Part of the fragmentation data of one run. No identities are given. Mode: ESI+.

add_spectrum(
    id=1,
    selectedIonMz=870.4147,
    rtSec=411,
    ions=[(226.949, 13.24), (333.076, 11.62), (341.143, 11.77), (774.226, 100.00), (775.232, 65.46), (776.221, 49.00), (777.225, 27.22), (779.485, 10.44), (834.254, 36.92), (835.254, 15.74)]
)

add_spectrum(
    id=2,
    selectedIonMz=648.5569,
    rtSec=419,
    ions=[(244.157, 62.04), (248.124, 100.00), (267.122, 89.60), (321.239, 66.67), (332.097, 59.75), (348.780, 74.69), (349.177, 89.60), (362.190, 74.69), (380.207, 62.04), (408.237, 68.96)]
)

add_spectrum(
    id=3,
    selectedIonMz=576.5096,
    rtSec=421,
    ions=[(306.203, 30.03), (348.215, 16.18), (400.279, 12.96), (416.313, 20.80), (428.276, 100.00), (429.278, 42.09), (430.284, 7.93), (460.303, 38.45), (544.357, 35.06), (545.362, 11.25)]
)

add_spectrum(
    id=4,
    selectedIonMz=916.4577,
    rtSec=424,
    ions=[(226.950, 89.85), (599.330, 52.54), (776.872, 54.22), (807.270, 54.22), (809.737, 53.40), (824.247, 67.77), (847.324, 100.00), (848.337, 63.55), (869.092, 57.62), (914.496, 53.40)]
)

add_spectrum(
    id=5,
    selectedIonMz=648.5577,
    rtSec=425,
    ions=[(224.161, 29.49), (248.127, 53.87), (249.121, 32.43), (267.117, 63.53), (362.191, 100.00), (363.193, 52.26), (394.216, 34.85), (408.235, 48.53), (409.236, 27.88), (507.306, 32.98)]
)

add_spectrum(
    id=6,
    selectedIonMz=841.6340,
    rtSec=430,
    ions=[(226.947, 43.06), (418.887, 29.19), (425.212, 100.00), (426.217, 28.21), (439.231, 35.64), (453.204, 32.17), (605.262, 27.72), (639.323, 28.21), (668.368, 31.68), (695.353, 59.86)]
)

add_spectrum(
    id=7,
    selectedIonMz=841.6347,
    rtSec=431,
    ions=[(243.084, 58.18), (329.127, 50.83), (387.197, 55.74), (413.208, 59.01), (425.209, 70.50), (453.210, 56.53), (527.284, 51.61), (683.338, 74.59), (695.357, 100.00), (696.365, 74.59)]
)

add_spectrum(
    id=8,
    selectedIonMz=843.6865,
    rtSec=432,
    ions=[(243.082, 68.97), (301.089, 51.04), (321.236, 46.12), (413.215, 57.54), (429.207, 37.56), (429.243, 36.34), (601.279, 49.82), (611.315, 46.12), (629.312, 56.73), (841.458, 100.00)]
)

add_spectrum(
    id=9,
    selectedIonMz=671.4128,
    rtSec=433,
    ions=[(321.235, 20.04), (374.265, 100.00), (375.270, 20.17), (376.271, 4.44), (521.215, 5.64), (567.253, 5.52), (584.256, 9.88), (593.233, 3.49), (654.285, 3.78), (671.407, 3.98)]
)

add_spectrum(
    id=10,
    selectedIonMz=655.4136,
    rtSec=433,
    ions=[(307.163, 47.42), (391.260, 43.70), (492.229, 54.07), (504.204, 60.73), (507.210, 47.42), (517.225, 47.42), (577.242, 100.00), (578.242, 68.17), (596.264, 43.70), (605.238, 53.33)]
)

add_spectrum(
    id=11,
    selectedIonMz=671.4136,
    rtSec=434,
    ions=[(321.238, 8.15), (374.265, 100.00), (375.268, 26.34), (376.272, 2.32), (483.201, 2.32), (584.260, 3.12), (585.258, 2.11)]
)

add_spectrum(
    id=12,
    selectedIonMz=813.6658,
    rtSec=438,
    ions=[(201.039, 100.00), (265.196, 56.03), (294.961, 57.93), (316.112, 53.25), (355.135, 100.00), (415.163, 60.72), (498.249, 63.54), (557.304, 63.54), (599.295, 72.87), (811.500, 54.18)]
)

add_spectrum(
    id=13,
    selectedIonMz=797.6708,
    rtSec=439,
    ions=[(293.205, 36.55), (413.219, 42.78), (583.307, 100.00), (584.313, 37.12), (597.319, 44.77), (625.355, 39.93), (639.368, 52.12), (723.425, 81.56), (724.434, 37.39), (779.483, 43.62)]
)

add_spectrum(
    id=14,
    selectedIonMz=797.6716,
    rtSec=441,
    ions=[(301.089, 16.21), (315.101, 23.64), (425.187, 22.45), (511.287, 34.95), (527.285, 24.66), (695.395, 100.00), (696.398, 52.04), (723.430, 31.92), (724.428, 47.13), (779.496, 29.39)]
)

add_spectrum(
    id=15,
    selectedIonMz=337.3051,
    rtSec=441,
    ions=[(110.034, 14.85), (193.116, 19.89), (222.154, 16.53), (223.129, 21.86), (263.160, 100.00), (264.161, 27.73), (291.197, 15.13), (319.224, 32.50), (335.128, 15.41), (335.224, 15.41)]
)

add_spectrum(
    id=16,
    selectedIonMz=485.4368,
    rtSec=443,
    ions=[(97.055, 57.76), (226.956, 41.38), (255.976, 41.38), (347.226, 100.00), (350.893, 49.14), (368.171, 46.55), (393.673, 39.66), (416.760, 40.52), (442.181, 41.38), (483.311, 64.63)]
)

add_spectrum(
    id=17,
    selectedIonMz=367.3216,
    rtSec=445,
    ions=[(223.166, 8.96), (235.130, 100.00), (236.132, 9.29), (237.148, 8.07), (241.141, 6.97), (263.161, 20.35), (264.164, 9.74), (319.224, 49.00), (321.233, 14.27), (365.273, 7.86)]
)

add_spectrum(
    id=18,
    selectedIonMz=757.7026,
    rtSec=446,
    ions=[(226.947, 79.47), (241.056, 79.47), (245.139, 67.14), (264.189, 61.65), (301.153, 68.50), (326.246, 65.73), (339.248, 61.65), (348.087, 82.18), (578.451, 100.00), (660.986, 91.75)]
)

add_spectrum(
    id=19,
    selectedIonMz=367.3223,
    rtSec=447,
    ions=[(161.134, 10.19), (222.159, 14.09), (235.130, 100.00), (237.142, 9.68), (263.161, 13.92), (319.225, 26.49), (320.225, 16.81), (321.239, 17.49), (338.241, 10.69), (365.303, 13.07)]
)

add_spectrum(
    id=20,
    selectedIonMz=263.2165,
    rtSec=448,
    ions=[(107.015, 33.16), (116.967, 18.09), (137.995, 22.60), (145.010, 17.58), (191.184, 25.63), (195.097, 20.60), (197.187, 18.59), (237.074, 19.09), (251.192, 24.11), (261.129, 100.00)]
)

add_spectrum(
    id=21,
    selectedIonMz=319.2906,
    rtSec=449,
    ions=[(95.058, 26.99), (133.095, 29.30), (139.112, 23.27), (145.101, 24.65), (158.114, 23.72), (252.105, 25.58), (260.184, 25.13), (261.144, 24.20), (317.100, 25.13), (317.208, 100.00)]
)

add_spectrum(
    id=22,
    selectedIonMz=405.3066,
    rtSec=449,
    ions=[(211.213, 7.10), (263.158, 26.32), (264.161, 9.17), (283.262, 7.53), (307.254, 7.21), (314.104, 6.77), (337.234, 100.00), (338.232, 16.27), (359.215, 31.98), (360.214, 6.88)]
)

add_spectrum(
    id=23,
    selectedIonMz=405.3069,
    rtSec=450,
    ions=[(211.071, 7.53), (262.149, 7.80), (263.161, 19.70), (319.236, 9.03), (323.724, 7.39), (337.235, 100.00), (338.236, 28.05), (338.299, 7.80), (359.216, 27.64), (360.219, 14.64)]
)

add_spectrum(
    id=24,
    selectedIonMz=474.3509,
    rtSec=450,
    ions=[(149.101, 6.45), (316.716, 5.89), (337.234, 10.23), (381.194, 4.97), (402.297, 7.57), (403.302, 6.24), (438.273, 100.00), (439.278, 24.52), (440.272, 33.01), (441.279, 6.45)]
)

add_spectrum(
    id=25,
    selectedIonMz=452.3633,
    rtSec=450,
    ions=[(348.288, 36.07), (384.265, 100.00), (385.265, 34.63), (386.263, 32.03), (398.282, 27.99), (416.289, 39.81), (420.240, 98.24), (421.246, 50.35), (422.238, 41.57), (436.256, 24.82)]
)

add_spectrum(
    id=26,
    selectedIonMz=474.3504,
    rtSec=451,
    ions=[(235.130, 6.22), (285.102, 10.14), (316.216, 19.60), (337.233, 25.66), (402.294, 9.04), (438.273, 100.00), (439.279, 33.33), (440.167, 6.82), (440.268, 28.30), (441.275, 12.71)]
)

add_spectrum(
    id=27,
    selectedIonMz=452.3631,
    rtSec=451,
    ions=[(120.101, 23.75), (319.224, 23.75), (384.264, 84.18), (385.266, 33.15), (386.262, 25.05), (398.284, 45.68), (400.283, 26.51), (416.288, 24.50), (420.240, 100.00), (422.238, 55.22)]
)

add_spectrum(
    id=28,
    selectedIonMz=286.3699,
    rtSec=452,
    ions=[(83.901, 43.14), (175.108, 44.11), (184.035, 43.14), (211.069, 47.05), (213.077, 46.09), (229.072, 88.23), (233.789, 46.09), (236.134, 51.95), (284.296, 61.77), (284.326, 100.00)]
)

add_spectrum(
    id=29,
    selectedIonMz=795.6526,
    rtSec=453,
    ions=[(411.193, 33.72), (435.233, 58.23), (457.203, 32.92), (469.200, 48.17), (509.273, 40.56), (510.283, 34.52), (581.297, 100.00), (609.312, 32.12), (623.344, 30.92), (652.368, 35.34)]
)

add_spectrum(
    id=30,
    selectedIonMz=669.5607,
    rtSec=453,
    ions=[(167.140, 29.43), (257.173, 31.55), (288.919, 35.81), (325.237, 36.16), (393.263, 41.84), (401.212, 43.25), (402.219, 28.72), (507.368, 100.00), (508.373, 43.61), (651.410, 48.59)]
)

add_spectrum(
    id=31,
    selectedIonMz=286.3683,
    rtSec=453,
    ions=[(135.116, 48.24), (156.027, 54.13), (165.111, 75.29), (175.016, 51.76), (183.070, 51.76), (229.069, 50.61), (253.129, 54.13), (268.164, 92.96), (284.291, 100.00), (284.332, 83.55)]
)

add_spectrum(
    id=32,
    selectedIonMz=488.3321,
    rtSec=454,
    ions=[(334.274, 21.37), (335.280, 4.99), (370.250, 100.00), (371.253, 49.49), (372.246, 39.43), (373.249, 5.07), (452.252, 91.99), (453.255, 29.37), (454.252, 33.50), (455.249, 10.45)]
)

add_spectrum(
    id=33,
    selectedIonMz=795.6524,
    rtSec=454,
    ions=[(301.087, 54.84), (400.279, 55.23), (483.221, 41.54), (509.267, 34.28), (510.269, 45.16), (581.289, 100.00), (609.315, 32.66), (637.353, 41.11), (695.401, 34.67), (722.412, 34.67)]
)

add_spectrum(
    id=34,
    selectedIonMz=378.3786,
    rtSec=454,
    ions=[(108.086, 10.91), (138.132, 10.71), (139.131, 17.97), (166.122, 100.00), (167.122, 16.35), (172.035, 12.12), (177.167, 11.72), (184.131, 80.62), (195.173, 14.95), (195.209, 12.52)]
)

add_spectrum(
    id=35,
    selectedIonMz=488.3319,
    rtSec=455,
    ions=[(334.273, 16.59), (335.279, 5.85), (370.251, 100.00), (371.252, 31.13), (372.247, 32.35), (373.243, 8.04), (452.251, 74.22), (453.257, 21.41), (454.249, 22.19), (455.250, 11.77)]
)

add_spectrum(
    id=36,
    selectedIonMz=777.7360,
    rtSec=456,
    ions=[(305.159, 2.38), (319.224, 2.31), (343.263, 2.17), (400.281, 100.00), (401.285, 43.46), (402.291, 3.49), (403.296, 3.30), (509.274, 2.09)]
)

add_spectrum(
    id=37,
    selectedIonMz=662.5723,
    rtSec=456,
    ions=[(224.161, 38.55), (252.124, 46.94), (262.137, 33.51), (267.115, 63.11), (320.231, 49.70), (376.207, 100.00), (400.275, 57.53), (422.249, 48.04), (423.249, 36.87), (489.284, 39.66)]
)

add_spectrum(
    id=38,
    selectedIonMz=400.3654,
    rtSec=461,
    ions=[(211.054, 12.03), (235.084, 13.21), (267.157, 12.03), (278.211, 11.08), (314.984, 12.26), (323.245, 13.92), (371.299, 12.03), (377.127, 11.08), (398.265, 100.00), (400.362, 13.44)]
)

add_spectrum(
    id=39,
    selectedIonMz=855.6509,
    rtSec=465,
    ions=[(265.138, 6.59), (439.229, 100.00), (440.231, 14.71), (681.385, 15.63), (682.385, 7.20), (853.568, 7.69)]
)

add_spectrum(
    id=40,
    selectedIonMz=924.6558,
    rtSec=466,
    ions=[(439.227, 16.49), (440.233, 9.69), (537.225, 5.59), (677.976, 5.13), (855.470, 100.00), (856.470, 64.50), (857.479, 24.05), (858.477, 15.00), (922.012, 50.49), (923.011, 32.42)]
)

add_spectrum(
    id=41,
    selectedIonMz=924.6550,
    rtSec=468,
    ions=[(200.251, 10.64), (337.231, 11.80), (439.224, 11.02), (645.251, 13.15), (855.470, 100.00), (856.474, 57.81), (857.475, 31.15), (858.473, 11.41), (922.008, 98.05), (923.010, 31.32)]
)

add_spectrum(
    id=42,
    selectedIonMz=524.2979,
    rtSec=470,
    ions=[(368.235, 67.87), (370.233, 31.40), (404.212, 77.00), (405.214, 36.30), (406.209, 58.06), (486.216, 100.00), (487.222, 29.30), (488.210, 61.04), (489.211, 33.52), (522.191, 42.46)]
)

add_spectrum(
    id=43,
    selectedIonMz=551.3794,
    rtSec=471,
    ions=[(235.126, 100.00), (382.735, 37.04), (418.880, 33.33), (429.289, 37.04), (450.207, 36.41), (452.244, 45.08), (460.227, 70.37), (462.980, 37.04), (478.239, 42.59), (533.254, 43.22)]
)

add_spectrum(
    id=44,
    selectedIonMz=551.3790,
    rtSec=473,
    ions=[(133.100, 34.12), (235.125, 47.41), (460.224, 64.18), (461.234, 34.12), (463.216, 56.08), (494.283, 35.27), (523.268, 43.94), (524.269, 45.09), (533.249, 100.00), (534.258, 61.30)]
)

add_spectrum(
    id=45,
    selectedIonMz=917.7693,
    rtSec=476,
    ions=[(226.950, 77.30), (300.987, 89.44), (382.829, 72.75), (431.945, 71.24), (479.272, 75.79), (579.266, 100.00), (592.262, 98.54), (639.283, 90.90), (677.962, 92.45), (677.998, 78.80)]
)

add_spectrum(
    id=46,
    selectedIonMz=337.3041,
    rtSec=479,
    ions=[(149.092, 21.56), (194.124, 17.82), (222.159, 20.42), (235.128, 82.67), (236.126, 17.82), (237.145, 21.40), (263.161, 100.00), (264.168, 34.52), (319.221, 25.44), (335.220, 27.22)]
)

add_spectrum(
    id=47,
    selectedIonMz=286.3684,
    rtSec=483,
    ions=[(138.995, 52.00), (156.131, 52.00), (169.016, 61.36), (220.930, 66.67), (225.213, 50.68), (249.077, 49.34), (258.256, 52.00), (268.296, 77.34), (281.714, 54.68), (284.293, 100.00)]
)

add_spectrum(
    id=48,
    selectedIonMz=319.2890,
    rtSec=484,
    ions=[(113.072, 71.42), (130.937, 79.32), (149.096, 71.42), (253.976, 60.30), (288.691, 58.73), (317.124, 84.12), (317.149, 79.32), (317.207, 100.00), (317.234, 60.30)]
)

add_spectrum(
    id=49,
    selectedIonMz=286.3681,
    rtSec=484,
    ions=[(121.068, 100.00), (137.094, 73.69), (157.100, 68.38), (217.081, 61.40), (220.932, 64.92), (235.051, 66.65), (268.297, 49.11), (284.320, 47.35)]
)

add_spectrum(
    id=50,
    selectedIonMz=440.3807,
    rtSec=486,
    ions=[(106.076, 24.01), (133.093, 26.50), (191.959, 25.99), (262.117, 29.00), (288.928, 24.49), (398.256, 25.51), (399.241, 37.50), (404.312, 100.00), (421.721, 24.49), (437.501, 24.01)]
)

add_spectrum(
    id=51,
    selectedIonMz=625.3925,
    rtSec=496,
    ions=[(451.215, 26.43), (452.220, 22.83), (466.230, 54.67), (477.269, 30.64), (493.253, 56.78), (523.243, 22.83), (537.241, 29.44), (538.256, 100.00), (565.240, 24.94), (623.271, 23.12)]
)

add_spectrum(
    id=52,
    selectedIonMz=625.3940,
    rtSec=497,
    ions=[(451.214, 86.10), (465.227, 79.99), (466.232, 81.66), (492.210, 72.21), (509.217, 63.90), (521.254, 76.65), (538.252, 70.53), (565.244, 100.00), (566.245, 78.32), (623.248, 64.42)]
)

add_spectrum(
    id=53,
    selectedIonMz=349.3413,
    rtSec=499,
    ions=[(105.067, 57.14), (169.079, 56.02), (251.200, 60.42), (282.911, 65.90), (302.205, 50.54), (309.741, 51.62), (323.186, 59.34), (326.967, 58.22), (329.123, 52.74), (347.265, 100.00)]
)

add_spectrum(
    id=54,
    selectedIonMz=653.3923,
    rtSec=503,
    ions=[(158.965, 27.65), (382.823, 17.08), (401.212, 25.47), (522.255, 31.97), (549.246, 25.47), (551.234, 21.13), (566.251, 100.00), (567.257, 46.62), (568.255, 25.75), (651.236, 20.59)]
)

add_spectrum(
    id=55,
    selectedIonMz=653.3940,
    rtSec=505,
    ions=[(464.260, 10.24), (502.227, 11.40), (507.206, 20.92), (508.201, 9.95), (518.225, 10.53), (549.249, 22.22), (550.248, 10.10), (566.251, 100.00), (567.255, 48.62), (593.235, 12.84)]
)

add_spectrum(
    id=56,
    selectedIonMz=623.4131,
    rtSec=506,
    ions=[(475.214, 29.19), (531.240, 100.00), (532.244, 34.30), (533.244, 37.98), (549.246, 36.34), (550.256, 38.99), (551.261, 57.57), (552.265, 29.41), (559.230, 32.26), (605.270, 49.82)]
)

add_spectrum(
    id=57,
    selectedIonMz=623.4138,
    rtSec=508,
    ions=[(503.241, 50.00), (515.243, 45.65), (531.237, 70.11), (549.248, 45.58), (550.256, 83.71), (551.263, 90.04), (552.266, 53.01), (559.232, 100.00), (560.235, 42.55), (605.274, 69.30)]
)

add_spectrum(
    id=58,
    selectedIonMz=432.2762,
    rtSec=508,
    ions=[(169.055, 20.75), (182.063, 24.52), (196.075, 12.48), (236.104, 11.32), (360.236, 32.22), (360.282, 8.99), (396.211, 100.00), (396.268, 9.14), (397.212, 16.97), (398.212, 26.42)]
)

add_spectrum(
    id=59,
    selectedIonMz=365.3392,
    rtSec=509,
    ions=[(149.090, 51.19), (158.961, 24.17), (221.146, 20.27), (222.155, 41.57), (250.192, 19.74), (251.161, 19.23), (263.160, 100.00), (279.232, 19.74), (291.192, 25.46), (363.249, 30.93)]
)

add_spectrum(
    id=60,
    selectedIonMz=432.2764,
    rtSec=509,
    ions=[(126.032, 18.87), (169.057, 25.25), (226.949, 23.26), (278.166, 11.07), (360.232, 21.85), (365.262, 11.63), (396.212, 100.00), (397.211, 22.56), (398.208, 27.10), (399.207, 11.20)]
)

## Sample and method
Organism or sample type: Cyanobacteria
Mass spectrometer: maXis
Preparation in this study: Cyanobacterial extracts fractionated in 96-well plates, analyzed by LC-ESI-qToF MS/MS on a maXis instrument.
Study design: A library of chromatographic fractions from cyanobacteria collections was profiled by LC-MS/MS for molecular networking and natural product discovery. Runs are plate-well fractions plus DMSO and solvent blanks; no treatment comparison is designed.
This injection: method: LC-ESI-qToF MS/MS, maXis
Project: Cyanobacteria
Repository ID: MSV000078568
